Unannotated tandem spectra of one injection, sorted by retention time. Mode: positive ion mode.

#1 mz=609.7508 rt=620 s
117.091(3) | 155.077(2) | 175.076(3) | 232.117(3) | 233.115(2) | 351.226(2) | 389.252(5) | 438.287(3) | 447.300(3) | 505.334(2) | 563.377(2) | 564.384(2) | 609.749(100)

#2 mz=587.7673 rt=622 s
79.066(8) | 87.045(23) | 99.082(14) | 108.086(16) | 115.077(17) | 117.092(45) | 157.123(19) | 175.133(26) | 233.175(10) | 393.977(11) | 475.998(12) | 558.019(100) | 559.025(14) | 586.051(30)

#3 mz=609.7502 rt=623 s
115.075(1) | 117.092(2) | 155.077(1) | 233.108(1) | 249.063(2) | 262.134(1) | 389.253(2) | 409.270(1) | 438.292(2) | 447.296(3) | 448.305(1) | 505.337(2) | 563.383(3) | 609.750(100)

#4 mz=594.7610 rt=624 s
87.045(43) | 99.081(31) | 108.086(100) | 115.076(56) | 117.092(75) | 137.107(50) | 157.123(46) | 166.130(27) | 175.134(66) | 389.255(48) | 447.296(55) | 448.298(20) | 505.338(51) | 563.380(46)

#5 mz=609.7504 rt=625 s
155.080(2) | 174.073(2) | 175.134(1) | 203.094(2) | 204.092(2) | 233.113(1) | 389.252(2) | 409.272(1) | 438.290(1) | 447.295(3) | 467.315(1) | 505.341(2) | 563.380(2) | 609.749(100)

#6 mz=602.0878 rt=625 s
117.090(45) | 351.225(43) | 371.244(35) | 380.248(53) | 380.751(41) | 389.253(91) | 409.269(69) | 438.290(88) | 438.790(40) | 447.298(100) | 467.312(48) | 496.333(41) | 505.340(63) | 563.382(34)

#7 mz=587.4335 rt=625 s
59.054(13) | 79.067(10) | 87.045(32) | 99.082(34) | 108.086(33) | 115.076(32) | 117.092(94) | 137.108(19) | 157.124(35) | 175.134(58) | 233.175(22) | 475.993(14) | 558.021(100) | 559.024(12)

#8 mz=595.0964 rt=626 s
87.045(41) | 99.082(46) | 108.086(100) | 115.075(37) | 117.092(89) | 137.107(39) | 157.123(50) | 175.133(72) | 233.176(35) | 331.211(26) | 389.253(69) | 447.292(50) | 505.338(45) | 563.381(51)

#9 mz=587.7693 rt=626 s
59.053(12) | 87.045(34) | 99.081(28) | 108.087(22) | 115.076(38) | 117.091(83) | 157.122(27) | 175.133(41) | 176.136(11) | 233.176(19) | 475.995(11) | 558.020(100) | 559.021(12) | 586.053(27)

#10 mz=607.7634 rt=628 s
155.076(54) | 174.071(100) | 175.134(40) | 203.093(95) | 232.115(76) | 233.112(45) | 261.134(48) | 331.212(46) | 371.238(40) | 438.293(43) | 447.294(79) | 467.310(49) | 505.335(56) | 563.374(58)

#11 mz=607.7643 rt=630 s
117.092(83) | 174.072(88) | 175.132(54) | 203.091(52) | 232.115(98) | 233.116(64) | 249.062(51) | 261.135(74) | 389.257(52) | 438.284(82) | 447.302(100) | 467.316(52) | 505.334(65) | 563.386(50)

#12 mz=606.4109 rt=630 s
99.080(49) | 117.092(70) | 174.073(51) | 203.095(54) | 232.115(72) | 351.736(37) | 380.249(45) | 389.253(56) | 409.270(54) | 409.774(41) | 438.293(38) | 447.298(100) | 505.339(57) | 563.377(40)

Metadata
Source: Homo sapiens
Acquired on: maXis
Preparation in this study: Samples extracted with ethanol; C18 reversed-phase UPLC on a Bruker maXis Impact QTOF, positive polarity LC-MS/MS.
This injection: clinical group: healthy late preterm infant; method: C18 RP-UPLC maXis Impact positive mode; material: skin swab
